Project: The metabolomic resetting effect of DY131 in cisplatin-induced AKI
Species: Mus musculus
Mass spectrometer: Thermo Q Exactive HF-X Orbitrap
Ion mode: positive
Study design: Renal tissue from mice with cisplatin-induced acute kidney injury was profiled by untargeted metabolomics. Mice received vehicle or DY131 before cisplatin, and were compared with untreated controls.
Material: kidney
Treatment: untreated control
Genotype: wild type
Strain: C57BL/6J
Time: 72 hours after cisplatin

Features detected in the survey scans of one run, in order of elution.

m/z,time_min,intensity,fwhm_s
194.2,11.14,1.3e5,27
200.1,11.14,1.5e4,14
184.1,11.14,1.4e4,15
768.5,11.14,1.3e4,15
810.6,11.14,6.8e3,32
612.2,11.14,6.8e3,15
189.1,11.14,5.7e3,32
137.0,11.16,2.1e5,21
95.1,11.16,5.2e4,10
236.1,11.16,3.2e4,8
408.2,11.16,1.8e4,26
506.2,11.16,7.1e3,9
203.0,11.16,6.7e3,36
279.2,11.16,6.7e3,8
75.1,11.16,5.8e3,8
169.1,11.17,2.2e5,13
184.1,11.17,1.5e4,12
197.1,11.17,1.2e4,27
314.2,11.17,1.2e4,36
175.1,11.17,8.3e3,28
206.1,11.19,1.0e4,14
235.2,11.19,6.8e3,5
233.9,11.21,7.6e3,5
85.1,11.22,2.4e4,12
266.1,11.22,2.2e4,18
265.1,11.22,9.0e3,19
248.1,11.22,8.2e3,32
304.1,11.22,7.9e3,15
113.1,11.24,8.7e4,24
167.2,11.24,7.8e4,9
187.1,11.24,6.1e4,37
256.3,11.24,5.8e4,15
243.1,11.24,4.4e4,30
200.1,11.24,1.7e4,19
288.3,11.25,2.4e5,11
226.2,11.25,1.4e5,7
792.6,11.25,3.5e4,25
346.1,11.25,3.0e4,31
241.1,11.25,1.5e4,10
352.3,11.25,9.0e3,8
